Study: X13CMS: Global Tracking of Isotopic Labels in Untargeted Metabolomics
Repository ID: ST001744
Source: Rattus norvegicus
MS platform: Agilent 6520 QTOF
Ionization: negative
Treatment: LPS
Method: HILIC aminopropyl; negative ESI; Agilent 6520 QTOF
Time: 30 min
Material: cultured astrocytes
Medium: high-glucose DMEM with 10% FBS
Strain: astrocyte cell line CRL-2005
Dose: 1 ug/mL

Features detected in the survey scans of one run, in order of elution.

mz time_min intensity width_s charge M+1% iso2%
208.070 10.80 4.5e3 276 - - -
317.150 10.80 4.4e3 8 - - -
294.087 10.80 4.2e3 53 - - -
107.035 10.80 2.4e3 32 - - -
356.110 10.82 9.1e3 30 - - -
359.116 10.82 2.6e3 30 - - -
156.063 10.84 2.8e3 98 - - -
315.147 10.85 4.8e3 15 - - -
332.140 10.85 3.0e3 8 - - -
230.046 10.87 5.3e3 77 - - -
244.088 10.87 4.9e3 28 - - -
269.244 10.88 2.5e3 29 - - -
337.122 10.88 2.4e3 27 - - -
388.150 10.91 3.1e3 10 - - -
269.137 10.93 3.8e3 20 - - -
311.155 10.96 2.6e3 7 - - -
194.059 10.96 2.5e3 8 - - -
281.087 10.97 2.5e3 12 - - -
145.031 10.99 3.6e3 16 - - -
322.007 10.99 3.1e3 58 - - -
377.147 10.99 2.6e3 8 - - -
215.137 10.99 2.4e3 12 - - -
428.174 11.01 3.6e3 77 - - -
331.118 11.01 3.2e3 37 - - -
320.078 11.01 2.7e3 16 - - -
297.126 11.04 8.3e3 34 - - -
274.061 11.04 4.7e3 104 - - -
286.100 11.04 3.3e3 73 - - -
396.096 11.04 3.0e3 37 - - -
460.148 11.05 7.5e3 59 - - -
288.101 11.05 3.1e3 27 - - -
311.151 11.05 3.0e3 6 - - -
265.122 11.07 4.5e3 69 - - -
91.053 11.09 5.1e3 63 - - -
214.066 11.09 3.6e3 46 - - -
313.122 11.09 2.9e3 77 - - -
527.160 11.09 2.6e3 8 - - -
355.064 11.10 1.0e4 56 - - -
357.125 11.10 3.0e3 9 - - -
315.143 11.12 5.4e3 8 - - -
177.040 11.13 3.2e3 50 - - -
217.040 11.15 2.4e3 18 - - -
227.078 11.16 2.6e3 24 - - -
317.145 11.18 4.8e3 21 - - -
186.077 11.19 2.7e3 82 - - -
375.120 11.21 5.2e3 54 - - -
411.147 11.22 7.3e3 46 - - -
288.095 11.22 2.9e3 12 - - -
363.102 11.24 2.9e3 18 - - -
451.134 11.24 2.6e3 29 - - -
311.112 11.27 4.7e3 25 - - -
281.246 11.29 6.3e3 401 - - -
151.047 11.29 3.7e3 78 - - -
300.087 11.29 3.6e3 13 - - -
48.993 11.30 2.4e3 43 - - -
225.065 11.32 8.7e3 167 - - -
217.048 11.32 3.0e3 13 - - -
301.095 11.34 1.1e4 107 - - -
343.149 11.34 3.5e3 58 - - -
362.118 11.38 3.9e3 83 - - -
214.062 11.38 3.2e3 33 - - -
177.036 11.40 4.5e3 16 - - -
527.165 11.40 2.8e3 33 - - -
131.079 11.41 1.1e4 11 - - -
304.154 11.41 3.0e3 26 - - -
515.185 11.43 9.2e3 48 1 32 -
320.159 11.44 9.8e3 49 - - -
363.104 11.44 2.9e3 41 - - -
351.211 11.44 2.8e3 93 - - -
582.201 11.46 6.5e3 45 - - -
445.132 11.48 4.1e3 45 - - -
655.222 11.48 3.8e3 36 - - -
388.162 11.49 9.9e3 53 - - -
157.121 11.49 7.6e3 60 - - -
416.152 11.51 3.5e3 52 - - -
217.052 11.51 3.4e3 9 - - -
377.048 11.51 2.8e3 54 - - -
91.048 11.52 4.1e3 21 - - -
408.173 11.54 7.4e3 38 - - -
443.164 11.54 3.1e3 61 - - -
405.132 11.54 3.1e3 81 - - -
384.147 11.55 1.2e4 97 - - -
358.131 11.55 2.7e3 19 - - -
786.290 11.59 3.8e3 35 - - -
415.152 11.60 1.0e4 58 - - -
357.135 11.60 7.6e3 70 1 32 -
297.131 11.60 6.4e3 14 - - -
377.144 11.60 5.0e3 61 - - -
236.091 11.60 4.8e3 48 - - -
300.081 11.60 3.8e3 46 - - -
269.244 11.60 2.6e3 167 - - -
418.139 11.62 6.0e3 47 - - -
713.270 11.62 4.8e3 49 1 50 -
361.114 11.62 4.8e3 81 - - -
560.219 11.63 1.3e4 42 1 38 -
202.109 11.63 5.7e3 63 - - -
586.222 11.63 2.6e3 67 - - -
368.158 11.65 4.5e3 60 - - -
321.113 11.65 3.8e3 7 - - -
321.156 11.65 2.8e3 13 - - -
396.155 11.66 2.6e3 10 - - -
177.030 11.68 5.6e3 49 - - -
844.339 11.68 3.5e3 45 - - -
284.098 11.68 3.1e3 10 - - -
289.100 11.68 2.4e3 24 - - -
385.150 11.70 6.0e3 59 - - -
153.065 11.71 3.6e3 50 - - -
519.176 11.71 2.8e3 185 1 39 -
253.215 11.71 2.6e3 177 - - -
142.065 11.73 3.0e3 54 - - -
396.151 11.73 2.5e3 6 - - -
442.165 11.74 7.2e3 74 - - -
343.143 11.74 3.4e3 23 - - -
504.171 11.74 2.7e3 42 - - -
339.121 11.76 6.3e3 28 - - -
311.121 11.76 4.3e3 17 - - -
217.054 11.76 3.9e3 40 - - -
266.102 11.76 2.7e3 11 - - -
691.288 11.77 7.0e3 41 - - -
404.136 11.77 5.3e3 49 - - -
321.118 11.77 4.5e3 8 - - -
380.152 11.77 2.6e3 54 - - -
241.215 11.79 2.7e3 171 - - -
101.058 11.80 4.7e3 65 - - -
333.094 11.82 1.1e4 201 - - -
194.067 11.82 5.8e3 53 - - -
269.128 11.82 3.4e3 31 - - -
226.067 11.82 3.1e3 22 - - -
953.424 11.82 3.0e3 42 1 59 -
345.128 11.84 9.6e3 98 - - -
157.000 11.84 3.3e3 8 - - -
214.061 11.84 2.6e3 16 - - -
147.056 11.85 5.0e3 8 - - -
822.356 11.85 3.4e3 39 - - -
341.119 11.85 2.6e3 38 - - -
288.081 11.87 5.6e3 39 - - -
284.105 11.87 4.0e3 11 - - -
323.128 11.88 6.1e3 32 - - -
375.126 11.88 2.5e3 16 - - -
466.220 11.90 8.2e3 62 1 25 -
309.113 11.90 5.1e3 134 - - -
487.185 11.91 1.1e4 108 - - -
279.108 11.93 3.3e3 42 - - -
159.089 11.93 2.7e3 56 - - -
95.980 11.95 3.1e3 201 - - -
266.100 11.96 3.7e3 26 - - -
340.113 11.98 2.8e3 9 - - -
318.137 11.99 2.5e3 8 - - -
728.357 12.01 4.2e3 70 1 34 -
750.339 12.01 2.7e3 70 - - -
488.188 12.02 3.4e3 91 - - -
236.082 12.02 2.5e3 12 - - -
509.182 12.04 4.7e3 95 - - -
286.100 12.05 3.7e3 157 - - -
318.139 12.05 3.3e3 10 - - -
298.143 12.07 2.6e3 26 - - -
596.286 12.09 4.8e3 64 - - -
749.336 12.12 7.3e3 71 - - -
346.130 12.12 5.6e3 57 - - -
177.034 12.12 4.3e3 26 - - -
227.201 12.12 3.6e3 18 1 27 -
858.423 12.12 3.0e3 70 1 52 -
727.355 12.13 1.1e4 68 - - -
618.268 12.13 8.7e3 73 - - -
168.020 12.13 3.8e3 38 - - -
640.250 12.13 3.3e3 74 - - -
771.318 12.13 3.1e3 69 - - -
244.094 12.13 2.9e3 20 - - -
880.405 12.16 3.5e3 69 - - -
619.270 12.18 2.8e3 80 - - -
201.123 12.20 1.0e4 56 - - -
235.072 12.21 1.2e4 60 1 18 -
387.203 12.23 3.6e3 37 - - -
340.109 12.24 3.7e3 27 - - -
303.146 12.27 4.2e3 35 - - -
261.059 12.30 3.1e3 18 - - -
227.199 12.32 4.1e3 378 - - -
226.064 12.32 3.3e3 60 - - -
315.139 12.34 7.2e3 107 - - -
269.122 12.34 5.5e3 85 - - -
297.135 12.37 8.5e3 72 - - -
244.091 12.37 2.9e3 7 - - -
338.134 12.37 2.8e3 40 - - -
227.076 12.38 3.2e3 80 - - -
217.043 12.38 2.7e3 12 - - -
261.061 12.40 3.2e3 9 - - -
352.142 12.40 2.5e3 15 - - -
79.958 12.41 2.6e3 45 - - -
217.039 12.48 3.0e3 8 - - -
346.136 12.48 2.8e3 11 - - -
281.093 12.49 2.4e3 15 - - -
317.140 12.51 9.4e3 94 - - -
244.095 12.51 2.8e3 25 - - -
125.020 12.52 4.1e3 22 - - -
156.002 12.54 5.1e3 360 - - -
214.067 12.54 4.4e3 77 - - -
338.130 12.54 2.5e3 30 - - -
318.138 12.55 4.2e3 23 - - -
219.076 12.55 3.3e3 34 - - -
279.103 12.55 2.8e3 24 - - -
76.970 12.57 1.0e4 235 - - -
99.008 12.59 5.3e3 81 - - -
147.049 12.60 2.8e3 26 - - -
257.037 12.66 2.6e3 17 - - -
243.177 12.68 6.8e3 37 - - -
132.066 12.74 5.7e3 110 - - -
190.052 12.76 3.8e3 33 - - -
287.105 12.76 2.5e3 8 - - -
676.317 12.77 1.2e4 48 - - -
318.140 12.77 3.8e3 4 - - -
414.179 12.77 3.8e3 62 - - -
257.237 12.77 2.7e3 162 - - -
143.106 12.79 3.3e3 72 - - -
284.265 12.80 1.1e4 414 - - -
284.114 12.80 7.9e3 71 - - -
567.230 12.80 4.0e3 49 - - -
157.060 12.80 3.1e3 34 - - -
87.009 12.82 5.8e3 99 - - -
698.297 12.82 5.3e3 48 1 38 -
1178.608 12.82 3.3e3 37 1 59 25
546.249 12.82 3.1e3 48 - - -
257.039 12.82 2.5e3 11 - - -
785.403 12.84 1.2e4 47 1 36 -
807.385 12.84 5.2e3 44 1 42 -
281.091 12.84 3.3e3 10 - - -
172.957 12.85 5.0e3 219 - - -
312.131 12.85 4.6e3 76 - - -
343.138 12.85 3.0e3 60 - - -
194.058 12.85 2.6e3 86 - - -
463.323 12.85 2.5e3 84 - - -
523.266 12.87 8.0e3 53 - - -
436.162 12.87 7.8e3 55 - - -
916.471 12.87 3.7e3 44 - - -
829.366 12.87 3.2e3 42 - - -
484.216 12.87 2.9e3 47 - - -
438.181 12.87 2.4e3 116 - - -
513.201 12.88 1.2e4 61 1 27 -
472.174 12.88 8.6e3 61 - - -
938.452 12.88 2.5e3 38 1 43 -
677.318 12.90 4.0e3 49 - - -
282.115 12.90 3.3e3 56 - - -
1069.521 12.90 3.0e3 35 1 60 -
545.247 12.91 1.1e4 53 - - -
157.000 12.91 3.8e3 144 - - -
90.026 12.91 2.8e3 6 - - -
262.131 12.93 6.9e3 69 - - -
435.292 12.93 3.7e3 97 - - -
44.999 12.93 3.6e3 230 - - -
364.136 12.93 3.6e3 19 - - -
257.035 12.93 2.5e3 15 - - -
393.199 12.95 4.4e3 49 - - -
358.114 12.95 4.0e3 33 - - -
144.992 12.95 2.9e3 220 - - -
241.082 12.96 1.2e4 101 - - -
332.107 12.98 8.8e3 58 - - -
247.044 12.98 4.6e3 4 - - -
341.107 12.99 5.7e3 96 - - -
372.136 12.99 3.4e3 29 - - -
201.038 13.01 3.0e3 52 - - -
348.146 13.04 2.9e3 42 - - -
68.996 13.05 4.8e3 239 - - -
281.088 13.05 3.2e3 37 - - -
581.225 13.07 4.7e3 25 1 25 49
87.043 13.09 3.1e3 65 - - -
103.040 13.10 9.2e3 66 - - -
514.277 13.10 5.1e3 47 1 36 -
401.128 13.10 2.6e3 109 - - -
450.156 13.12 5.0e3 26 - - -
712.293 13.12 3.7e3 18 1 34 50
102.055 13.13 9.3e3 108 - - -
190.018 13.13 4.7e3 59 - - -
237.013 13.18 2.4e3 48 - - -
226.055 13.26 2.9e3 18 - - -
281.085 13.34 3.6e3 53 - - -
275.102 13.34 2.4e3 92 - - -
219.044 13.35 2.4e3 10 - - -
188.088 13.40 2.6e3 54 - - -
219.039 13.43 3.2e3 11 - - -
372.142 13.48 2.9e3 5 - - -
618.204 13.49 3.2e3 48 - - -
1142.475 13.49 2.6e3 40 - - -
244.983 13.49 2.5e3 22 - - -
242.058 13.51 3.0e3 34 - - -
1085.515 13.52 4.5e3 40 - - -
428.174 13.54 7.7e3 46 - - -
167.053 13.55 8.7e3 24 - - -
1214.584 13.55 4.3e3 41 - - -
1143.473 13.55 3.8e3 42 1 47 -
1083.516 13.57 9.4e3 41 - - -
112.050 13.57 4.5e3 197 - - -
430.171 13.59 2.9e3 47 - - -
821.380 13.60 5.7e3 38 - - -
1141.475 13.60 4.6e3 43 - - -
748.269 13.60 3.0e3 44 - - -
1274.540 13.60 3.0e3 42 - - -
1215.585 13.60 2.6e3 39 - - -
617.201 13.62 1.2e4 51 - - -
1084.518 13.62 4.9e3 40 - - -
808.225 13.62 4.6e3 53 - - -
1272.543 13.62 3.5e3 42 - - -
169.038 13.63 2.9e3 48 - - -
1534.679 13.63 2.5e3 42 - - -
344.125 13.65 3.9e3 10 - - -
619.200 13.66 8.7e3 50 - - -
219.038 13.66 3.7e3 18 - - -
356.068 13.66 2.7e3 57 - - -
260.981 13.68 7.4e3 153 - - -
294.117 13.71 1.0e4 39 1 20 -
486.133 13.71 9.4e3 52 - - -
488.136 13.71 6.3e3 52 - - -
750.267 13.74 2.4e3 45 1 39 -
300.117 13.76 2.6e3 13 - - -
420.109 13.77 8.7e3 75 - - -
357.062 13.80 1.3e4 61 - - -
258.981 13.80 7.7e3 151 - - -
806.227 13.82 5.0e3 50 - - -
222.049 13.84 3.1e3 52 - - -
359.060 13.84 2.7e3 9 - - -
379.080 13.85 5.2e3 117 - - -
225.993 13.85 3.7e3 63 - - -
619.274 13.85 3.1e3 22 - - -
546.088 13.88 4.3e3 63 1 21 38
751.425 13.88 2.9e3 22 1 44 -
223.996 13.90 6.4e3 60 - - -
160.007 13.90 2.6e3 40 - - -
419.112 13.91 4.5e3 76 - - -
344.100 13.93 3.0e3 7 - - -
544.091 13.95 4.7e3 53 1 19 -
599.312 13.95 4.5e3 22 1 44 -
144.065 13.98 2.6e3 41 - - -
344.095 13.99 3.4e3 7 - - -
219.043 13.99 2.6e3 8 - - -
167.055 14.01 7.5e3 39 - - -
160.007 14.04 2.5e3 44 - - -
415.020 14.09 3.5e3 53 - - -
241.079 14.09 2.6e3 6 - - -
597.299 14.10 1.2e4 22 1 33 -
604.322 14.10 4.0e3 24 - - -
413.023 14.10 3.5e3 57 - - -
484.278 14.15 4.1e3 25 1 33 -
281.954 14.15 3.3e3 52 - - -
417.065 14.16 2.5e3 24 - - -
265.001 14.20 6.7e3 65 - - -
219.041 14.20 2.6e3 22 - - -
290.989 14.20 2.4e3 70 - - -
449.306 14.23 4.9e3 24 - - -
371.056 14.23 3.1e3 65 - - -
292.990 14.26 2.8e3 67 - - -
266.998 14.29 7.0e3 63 - - -
222.049 14.29 4.1e3 73 - - -
283.951 14.29 3.4e3 51 - - -
571.283 14.31 3.8e3 16 1 35 -
115.057 14.35 1.0e4 91 - - -
96.922 14.37 3.8e3 61 - - -
108.901 14.38 3.0e3 61 - - -
569.267 14.43 3.1e3 23 1 36 -
157.006 14.43 2.7e3 14 - - -
267.071 14.46 5.2e3 32 - - -
836.535 14.48 7.0e3 18 1 47 -
834.520 14.49 6.9e3 18 1 57 -
389.035 14.49 3.0e3 61 - - -
838.548 14.49 3.0e3 19 1 50 -
210.043 14.51 3.0e3 85 - - -
365.070 14.51 2.8e3 59 - - -
812.535 14.53 4.4e3 16 1 52 27
272.088 14.53 2.8e3 36 - - -
117.062 14.53 2.4e3 7 - - -
810.520 14.54 5.8e3 17 1 50 -
150.885 14.56 5.0e3 46 - - -
207.008 14.56 4.9e3 39 - - -
152.883 14.56 4.5e3 45 - - -
331.103 14.56 2.9e3 68 - - -
808.505 14.57 3.0e3 18 1 56 -
220.050 14.59 9.2e3 121 - - -
341.048 14.59 2.6e3 24 - - -
786.521 14.60 1.0e4 16 1 52 -
98.966 14.60 8.4e3 87 - - -
248.043 14.60 8.1e3 78 - - -
788.535 14.60 8.0e3 17 1 45 -
283.091 14.60 2.9e3 29 - - -
134.894 14.62 6.6e3 100 - - -
309.109 14.62 4.4e3 86 - - -
291.207 14.62 3.7e3 68 1 24 -
330.078 14.63 2.9e3 79 - - -
319.237 14.63 2.8e3 69 - - -
227.197 14.63 2.8e3 9 1 25 -
150.033 14.63 2.7e3 41 - - -
760.504 14.66 9.7e3 16 1 48 13
387.037 14.66 2.8e3 58 - - -
210.930 14.66 2.6e3 45 - - -
288.066 14.68 4.9e3 73 - - -
758.489 14.68 4.8e3 17 1 53 -
216.079 14.70 4.2e3 32 - - -
417.070 14.70 2.5e3 35 - - -
130.957 14.71 1.2e4 71 - - -
263.054 14.71 9.5e3 45 - - -
391.120 14.71 9.4e3 71 - - -
132.953 14.71 5.5e3 70 - - -
52.981 14.71 3.7e3 92 - - -
315.057 14.71 3.1e3 23 - - -
